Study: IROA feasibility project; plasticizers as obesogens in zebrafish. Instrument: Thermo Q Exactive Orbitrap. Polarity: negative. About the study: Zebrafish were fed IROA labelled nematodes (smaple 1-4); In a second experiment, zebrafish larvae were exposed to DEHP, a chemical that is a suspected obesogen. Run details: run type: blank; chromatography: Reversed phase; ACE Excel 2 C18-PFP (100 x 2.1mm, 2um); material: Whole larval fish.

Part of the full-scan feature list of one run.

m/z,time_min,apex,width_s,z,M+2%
300.901,0.62,3.0e4,1,-,-
426.896,0.62,2.7e4,1,-,-
273.861,0.62,2.7e4,1,-,-
368.889,0.62,2.6e4,1,-,-
273.354,0.62,2.6e4,1,-,-
124.984,0.62,2.4e4,1,-,-
259.384,0.62,2.3e4,1,-,-
374.856,0.62,2.2e4,1,-,-
274.855,0.62,2.2e4,1,-,-
350.890,0.62,2.1e4,1,-,-
264.875,0.62,2.0e4,1,-,-
440.791,0.62,1.9e4,1,-,-
270.906,0.62,1.8e4,2,-,-
125.900,0.62,1.7e4,1,-,-
376.902,0.62,1.7e5,1,-,-
238.877,0.62,1.5e5,1,-,-
226.966,0.62,1.4e5,2,1,-
444.892,0.62,1.0e5,1,-,-
270.867,0.62,9.5e4,1,-,-
294.953,0.62,9.1e4,2,-,-
340.937,0.62,9.1e4,1,-,-
164.957,0.62,8.1e4,1,-,-
285.343,0.62,7.3e4,1,-,-
138.965,0.62,5.7e4,2,-,-
334.897,0.62,5.5e4,1,-,-
266.911,0.62,5.3e4,1,-,-
321.840,0.62,5.2e4,1,-,-
352.905,0.62,4.5e4,1,-,-
78.958,0.62,4.4e4,2,-,-
236.916,0.62,4.1e4,1,-,-
100.985,0.62,4.0e4,2,-,-
336.894,0.62,3.3e4,2,-,-
189.889,0.62,3.3e4,1,-,-
264.895,0.62,2.5e4,2,-,-
232.944,0.62,2.5e4,2,-,-
144.975,0.62,2.4e4,2,-,-
296.950,0.62,2.3e4,1,-,-
193.907,0.62,2.0e4,1,-,-
582.885,0.63,1.9e5,2,-,-
178.957,0.63,1.3e5,3,-,-
362.940,0.63,1.1e5,2,-,-
114.936,0.63,9.3e4,1,-,-
238.891,0.63,7.8e4,2,-,-
404.882,0.63,7.7e4,2,-,-
222.947,0.63,7.5e4,2,-,-
172.970,0.63,6.8e4,2,-,-
184.970,0.63,6.7e4,2,-,-
406.881,0.63,5.9e4,1,-,-
326.314,0.63,5.2e4,2,-,-
211.981,0.63,5.0e4,2,-,-
281.858,0.63,4.6e4,1,-,-
394.889,0.63,4.1e4,1,-,-
474.896,0.63,3.7e4,1,-,-
430.927,0.63,3.5e4,1,-,-
219.893,0.63,3.4e4,2,-,-
250.943,0.63,2.8e4,1,-,-
234.369,0.63,2.7e4,1,-,-
359.926,0.63,2.5e4,1,-,-
470.925,0.63,2.5e4,1,-,-
338.894,0.63,2.3e4,1,-,-
472.871,0.63,2.3e4,1,-,-
400.868,0.63,2.2e4,1,-,-
381.907,0.63,2.2e4,2,-,-
335.319,0.63,2.0e4,1,-,-
402.886,0.63,1.6e5,2,-,-
718.858,0.63,1.2e5,1,-,-
786.843,0.63,9.1e4,2,-,-
199.981,0.63,6.1e4,2,-,-
719.850,0.63,5.5e4,1,-,-
116.934,0.63,5.2e4,1,-,-
512.845,0.63,4.0e4,2,-,-
129.976,0.63,3.1e4,1,-,-
498.915,0.63,2.8e4,1,-,-
230.975,0.63,2.7e4,1,-,-
566.902,0.63,2.5e4,1,-,-
274.939,0.63,2.4e4,2,-,-
402.913,0.63,1.6e5,2,-,-
789.848,0.63,1.2e5,2,-,-
687.860,0.63,7.7e4,1,-,-
686.852,0.63,6.7e4,1,-,-
479.861,0.63,4.9e4,1,-,-
167.991,0.63,3.6e4,1,-,-
362.921,0.63,2.5e4,1,-,-
109.986,0.63,2.4e4,1,-,-
198.894,0.63,2.2e4,1,-,-
514.860,0.64,1.2e5,2,-,-
468.882,0.64,9.8e4,2,-,-
891.828,0.64,8.0e4,2,1,-
760.848,0.64,7.3e4,1,-,-
140.980,0.64,6.9e4,2,-,-
244.928,0.64,6.6e4,2,-,-
292.951,0.64,6.0e4,2,-,-
356.907,0.64,5.1e4,2,-,-
550.872,0.64,4.7e4,2,-,-
548.857,0.64,4.1e4,1,-,-
855.822,0.64,3.7e4,1,-,-
790.352,0.64,3.5e4,1,-,-
616.849,0.64,3.3e4,1,-,-
825.339,0.64,3.2e4,1,-,-
804.815,0.64,2.8e4,1,-,-
688.863,0.64,1.1e5,1,-,-
378.888,0.64,1.0e5,2,-,-
155.991,0.64,8.6e4,2,-,-
824.834,0.64,7.9e4,1,-,-
692.842,0.64,6.9e4,2,-,-
208.937,0.64,5.1e4,1,-,-
515.870,0.64,4.7e4,1,-,-
551.881,0.64,4.6e4,1,-,-
336.941,0.64,3.7e4,2,-,-
630.885,0.64,3.3e4,1,-,-
562.897,0.64,3.3e4,2,-,-
615.836,0.64,3.2e4,1,-,-
291.938,0.64,3.2e4,2,-,-
195.986,0.64,3.1e4,1,-,-
298.906,0.64,3.0e4,1,-,-
552.889,0.64,2.9e4,1,-,-
624.822,0.64,2.8e4,2,-,-
689.868,0.64,1.6e5,1,-,-
825.846,0.64,1.5e5,1,-,-
662.839,0.64,1.1e5,1,-,-
721.856,0.64,1.1e5,2,-,-
761.843,0.64,1.0e5,1,-,-
755.854,0.64,9.9e4,2,-,-
621.882,0.64,9.7e4,1,-,-
857.835,0.64,9.5e4,2,-,-
620.876,0.64,9.0e4,2,-,-
582.848,0.64,8.7e4,1,1,-
829.834,0.64,8.2e4,1,-,-
445.869,0.64,7.6e4,1,-,-
716.808,0.64,7.4e4,1,-,-
994.809,0.64,7.4e4,1,-,-
934.784,0.64,7.2e4,1,-,-
619.868,0.64,6.0e4,1,-,-
670.857,0.64,5.9e4,2,-,-
922.797,0.64,4.9e4,1,-,-
617.857,0.64,4.7e4,1,-,-
892.332,0.64,3.7e4,1,2,-
656.379,0.64,3.5e4,1,-,-
316.356,0.64,3.3e4,1,-,-
151.997,0.64,2.7e4,1,-,-
388.875,0.64,1.7e4,1,-,-
446.875,0.65,1.8e5,2,1,-
929.333,0.65,1.8e5,1,-,-
895.338,0.65,1.7e5,1,-,-
691.381,0.65,1.6e5,1,2,-
458.880,0.65,1.6e5,1,-,-
526.869,0.65,1.3e5,1,-,-
594.856,0.65,1.3e5,1,-,-
893.830,0.65,1.2e5,1,-,-
798.818,0.65,1.1e5,1,-,-
622.890,0.65,1.0e5,1,-,-
963.329,0.65,1.0e5,1,2,-
795.836,0.65,8.8e4,1,-,-
823.847,0.65,8.6e4,1,-,-
792.355,0.65,8.0e4,1,-,-
866.802,0.65,7.9e4,1,-,-
657.385,0.65,6.4e4,1,-,-
758.356,0.65,6.3e4,1,-,-
860.339,0.65,5.9e4,1,-,-
618.863,0.65,4.9e4,1,-,-
690.374,0.65,3.3e4,1,-,-
757.356,0.65,3.1e4,1,-,-
546.842,0.65,1.7e4,1,-,-
113.981,0.65,7.8e4,1,-,-
98.955,0.65,1.7e4,1,-,-
889.822,0.65,1.7e5,1,-,-
226.887,0.66,1.7e5,1,-,-
292.853,0.67,1.9e5,1,-,-
476.758,0.67,1.9e5,1,-,-
764.553,0.67,1.9e5,1,-,-
714.628,0.67,1.7e5,1,-,-
677.616,0.67,1.5e5,1,-,-
615.640,0.67,1.4e5,1,-,-
718.620,0.67,1.4e5,1,-,-
174.829,0.67,1.0e5,1,-,-
644.636,0.67,8.8e4,1,-,-
754.518,0.67,1.8e5,1,1,-
700.564,0.67,1.8e5,1,-,-
668.581,0.67,1.7e5,1,-,-
608.630,0.67,1.6e5,1,-,-
810.480,0.67,1.6e5,1,-,-
818.476,0.67,1.5e5,1,-,-
701.581,0.67,1.5e5,1,-,-
672.600,0.67,1.5e5,1,-,-
400.738,0.67,1.3e5,2,-,-
673.600,0.67,1.3e5,1,-,-
666.586,0.67,1.2e5,1,-,-
643.621,0.67,1.2e5,1,-,-
766.551,0.67,1.1e5,1,-,-
826.507,0.67,1.1e5,1,-,-
671.601,0.67,1.1e5,1,-,-
725.539,0.67,7.7e4,1,-,-
609.630,0.67,1.9e5,1,1,52
750.503,0.67,1.8e5,1,-,-
575.637,0.67,1.7e5,2,-,-
603.617,0.67,1.7e5,1,-,-
758.520,0.67,1.7e5,1,-,-
224.865,0.67,1.7e5,2,-,-
697.561,0.67,1.7e5,1,-,-
726.541,0.67,1.7e5,1,-,-
